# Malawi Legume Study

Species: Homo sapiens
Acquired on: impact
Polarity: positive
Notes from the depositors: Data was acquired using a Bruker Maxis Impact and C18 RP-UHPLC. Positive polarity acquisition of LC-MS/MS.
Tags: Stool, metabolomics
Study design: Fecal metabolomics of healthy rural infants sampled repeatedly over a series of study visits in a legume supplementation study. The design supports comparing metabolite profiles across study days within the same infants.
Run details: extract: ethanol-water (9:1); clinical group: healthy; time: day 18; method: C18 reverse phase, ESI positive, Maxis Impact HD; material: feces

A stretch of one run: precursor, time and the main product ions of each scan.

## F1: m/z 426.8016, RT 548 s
mz,intensity
90.9759,67
137.0961,10
163.1097,21
165.0910,100
166.0884,14
173.0959,13
177.0933,18
177.1254,9
187.1090,11
190.0952,17
191.1065,33
205.1278,12
219.1381,24
401.3402,9

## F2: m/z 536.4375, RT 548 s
mz,intensity
80.9478,11
112.1176,10
123.1186,12
133.1000,14
135.1190,10
157.0987,11
183.1172,11
209.1333,14
264.2688,12
282.2793,13
352.8077,12
444.3766,28
462.3992,10
536.4404,100

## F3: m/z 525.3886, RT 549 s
mz,intensity
85.1054,9
175.9103,9
190.9016,56
208.9151,10
245.1501,24
269.0046,11
284.3018,8
284.8258,9
325.2140,55
326.2186,9
522.5956,43
523.3804,11
523.5983,32
525.3925,100

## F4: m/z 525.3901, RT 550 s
mz,intensity
80.9483,9
188.9190,9
190.9003,60
209.9089,9
245.1479,23
270.3144,11
325.2134,16
342.7859,12
358.8235,12
388.8535,11
522.5949,61
523.2698,10
523.6055,27
525.3879,100

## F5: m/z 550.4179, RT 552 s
mz,intensity
80.9495,17
121.1119,16
157.1157,19
176.0308,18
206.8999,17
240.9070,19
279.1903,16
298.3469,40
309.7908,22
312.0270,16
410.7342,16
518.3845,16
548.3533,23
550.4177,100

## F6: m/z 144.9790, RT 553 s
mz,intensity
121.9658,100
123.9635,5
131.9625,11
144.9812,22

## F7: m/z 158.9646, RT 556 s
mz,intensity
90.8907,8
90.9769,100
117.9589,10
133.9722,11

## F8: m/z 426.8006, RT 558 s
mz,intensity
90.9764,100
107.9681,11
165.0913,17
177.0864,14
184.1254,8
190.9027,13
191.1097,8
226.9505,13
258.8954,8
278.8219,12
310.8371,11
329.9472,8
382.8633,8
425.2051,9

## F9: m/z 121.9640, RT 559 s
mz,intensity
94.0626,7
95.0859,8
121.9671,100

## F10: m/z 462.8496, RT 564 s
mz,intensity
90.9753,41
148.0701,7
155.0123,8
158.9646,61
190.9769,6
226.9532,100
263.2896,8
294.2138,6
326.8893,14
354.1157,6
373.1950,8
442.9594,8
443.3517,8
461.2757,8

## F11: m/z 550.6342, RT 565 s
mz,intensity
158.9638,5
216.9268,4
218.9219,3
226.9578,3
252.2629,5
253.2898,3
264.2693,24
282.2791,4
298.3447,9
506.5083,4
518.4844,4
536.5151,5
547.3909,6
550.6303,100

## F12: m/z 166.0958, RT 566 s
mz,intensity
80.9454,3
83.0580,4
119.8863,3
120.0553,3
120.0809,8
124.0875,45
125.0849,10
148.0917,3
166.0978,100

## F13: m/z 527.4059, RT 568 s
mz,intensity
164.9205,4
245.1469,29
250.2543,11
264.2787,9
273.1762,4
327.2200,23
328.2346,14
408.2127,4
469.2281,5
479.5017,4
489.4734,4
506.4974,9
507.4831,4
527.4060,100

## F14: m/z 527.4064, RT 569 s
mz,intensity
162.9090,17
180.9146,9
181.0918,8
245.1499,38
264.2732,12
327.0786,8
327.2247,16
328.2281,14
333.8409,7
379.2295,6
451.1602,12
510.8451,7
525.3938,6
527.4048,100

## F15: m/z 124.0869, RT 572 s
mz,intensity
83.0592,1
124.0865,100

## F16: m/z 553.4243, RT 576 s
mz,intensity
273.1812,9
298.3472,13
325.2134,14
326.2205,5
550.5381,6
550.6295,100
551.6335,48
551.6946,4
553.4218,44

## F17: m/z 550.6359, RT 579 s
mz,intensity
109.1374,2
158.9470,2
175.1408,2
182.1104,2
186.9937,2
187.1327,2
203.1423,2
216.9189,2
226.9539,2
273.1823,3
298.3467,6
325.2106,7
369.8359,2
550.6300,100

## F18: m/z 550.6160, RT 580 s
mz,intensity
80.9451,44
115.9627,37
184.8765,45
210.0391,38
216.9245,91
216.9659,33
223.1454,32
226.9521,52
242.9486,31
298.3440,100
315.2093,35
382.1662,34
482.2944,47
535.4926,40

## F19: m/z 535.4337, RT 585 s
mz,intensity
252.2667,9
264.2693,100
265.2762,10
282.2790,13
502.4998,5
520.5089,42
521.5120,8
535.4381,4

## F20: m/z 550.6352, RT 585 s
mz,intensity
133.9755,1
140.0655,1
184.8859,1
216.9281,1
226.9597,3
298.3500,10
299.3337,2
315.0995,2
365.2464,2
506.9846,1
525.1825,2
547.9119,1
548.0364,1
550.6280,100

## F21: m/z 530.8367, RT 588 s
mz,intensity
90.9759,21
121.0009,7
126.0286,5
132.9851,7
158.9621,12
204.9789,5
216.9255,7
226.9527,100
294.9381,9
320.8534,5
362.9211,14
514.1445,8
514.2336,5
529.3253,7

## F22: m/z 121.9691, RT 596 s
mz,intensity
83.0587,100

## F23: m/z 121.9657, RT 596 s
mz,intensity
81.0692,6
95.0610,5
121.9656,100

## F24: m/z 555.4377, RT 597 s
mz,intensity
120.0882,11
216.9241,14
222.9776,12
270.9666,10
273.1519,8
273.1860,40
327.2243,44
328.2267,22
352.8092,8
552.6312,36
553.3549,18
553.6442,20
553.8334,10
555.4337,100

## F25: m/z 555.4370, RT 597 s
mz,intensity
158.9651,4
175.9512,4
273.1790,16
277.6948,3
299.3522,3
311.2987,3
327.2261,19
362.9243,4
551.6436,3
552.5879,4
552.6355,12
553.3394,9
553.8375,4
555.4387,100

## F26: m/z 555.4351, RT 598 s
mz,intensity
90.9782,2
158.9636,5
216.9201,3
273.1820,14
327.2250,33
328.2347,6
384.2264,2
551.6304,4
552.6396,15
553.3364,10
553.4227,2
553.6407,5
553.8519,3
555.4363,100

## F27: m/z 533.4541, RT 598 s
mz,intensity
90.9762,42
158.9627,60
177.0124,10
226.9527,100
243.9431,10
265.2562,10
282.2768,13
294.9531,11
352.7965,14
489.8016,13
531.3501,23
531.3895,55
531.4881,28
533.4590,99

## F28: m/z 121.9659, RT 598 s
mz,intensity
120.9635,7
121.1036,9
121.9661,100
122.0722,11
122.0932,14

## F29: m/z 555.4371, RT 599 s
mz,intensity
273.1806,20
274.1848,3
327.2258,36
328.2320,7
352.9048,2
552.6362,5
553.2931,2
553.3529,2
555.4366,100

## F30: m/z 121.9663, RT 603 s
mz,intensity
99.0302,14
121.9665,100

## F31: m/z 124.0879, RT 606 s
mz,intensity
82.0627,1
83.0616,2
108.0647,1
117.9637,1
124.0872,100

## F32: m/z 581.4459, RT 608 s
mz,intensity
206.9904,9
216.9168,11
226.9504,8
236.1713,8
263.9583,11
301.2149,19
311.2610,8
325.2155,29
371.6901,9
377.1123,8
399.9349,10
485.4185,10
560.4285,9
581.4510,100

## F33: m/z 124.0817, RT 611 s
mz,intensity
103.9498,100
106.0696,100

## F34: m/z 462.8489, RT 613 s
mz,intensity
90.9748,58
120.9878,8
124.0848,9
158.9639,75
160.0957,7
190.9699,7
226.8999,11
226.9517,100
227.9482,8
229.1551,7
243.9539,8
256.9643,7
396.9683,22
398.9882,11

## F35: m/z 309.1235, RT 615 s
mz,intensity
90.9757,79
104.0091,51
107.9684,95
165.0728,51
213.9810,67
251.1232,51
307.1574,72
307.1916,100
307.2361,79

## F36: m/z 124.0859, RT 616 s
mz,intensity
83.0611,2
97.0740,1
124.0874,100

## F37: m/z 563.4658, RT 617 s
mz,intensity
90.9755,16
158.9620,23
226.9513,75
294.9392,16
339.2821,11
362.9295,19
395.2080,10
559.8615,13
560.3832,23
560.5243,51
561.3250,59
561.4001,21
561.5276,13
563.4667,100

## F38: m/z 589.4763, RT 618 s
mz,intensity
170.0843,8
184.8951,9
226.9527,13
276.8780,9
294.2014,9
317.0168,10
332.9802,10
353.0495,11
383.1953,10
404.1718,9
586.5552,9
587.4332,10
587.5492,100
589.4824,95

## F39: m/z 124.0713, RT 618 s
mz,intensity
83.0597,100
110.9861,89

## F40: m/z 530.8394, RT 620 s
mz,intensity
90.9763,41
158.9653,28
196.1042,6
226.9524,100
228.9601,8
276.2038,5
278.9075,5
294.9445,10
327.0936,6
394.9865,6
473.2629,6
488.9992,6
490.9913,7
529.3077,6

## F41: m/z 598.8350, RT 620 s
mz,intensity
90.9744,37
158.9606,20
159.9660,11
226.9527,100
252.8771,10
259.1053,10
294.9366,26
337.1602,10
362.9275,49
430.9182,10
461.9736,11
504.9379,16
533.9873,10
596.6089,10

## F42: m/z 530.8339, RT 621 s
mz,intensity
83.0865,5
90.9763,15
120.9874,6
143.0039,6
158.9628,15
190.9722,5
226.9504,100
227.9651,10
295.0957,6
326.9480,5
352.7921,6
366.9802,6
410.4386,6
465.0138,6

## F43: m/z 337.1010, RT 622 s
mz,intensity
125.0558,4
132.9898,4
135.0017,4
226.9499,3
233.9863,5
275.2484,3
280.9786,4
291.1589,3
294.9933,4
337.1050,100

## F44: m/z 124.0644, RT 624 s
mz,intensity
83.0597,100
97.0815,25
100.9656,25

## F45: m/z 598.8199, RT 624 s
mz,intensity
89.0603,9
90.9776,13
158.9638,32
195.9716,10
226.9536,100
263.9542,10
283.0240,8
294.9430,12
328.9850,8
362.9234,29
368.9598,12
430.9147,13
432.9463,9
597.2942,12

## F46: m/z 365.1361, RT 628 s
mz,intensity
80.9467,6
90.9762,100
158.9639,50
159.9375,5
159.9659,7
226.9235,9
226.9506,64
299.1255,4
305.1683,5
343.6593,10
346.9603,7
363.1936,4
365.1356,43

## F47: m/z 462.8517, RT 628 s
mz,intensity
90.9770,40
120.9862,8
158.9649,62
169.0326,8
191.1034,8
195.9730,10
200.9431,8
226.9512,100
256.9622,12
324.7849,7
329.1779,8
395.1995,7
398.9610,10
461.2258,7

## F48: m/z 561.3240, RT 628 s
mz,intensity
559.3860,4
559.5178,100
561.3271,6

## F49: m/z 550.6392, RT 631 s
mz,intensity
90.9749,10
203.1370,9
236.9914,13
298.3498,100
311.9269,11
386.9893,12
404.0818,11
413.2259,16
466.3041,15
479.2386,10
482.9588,12
484.9727,11
547.8787,21
548.3264,10
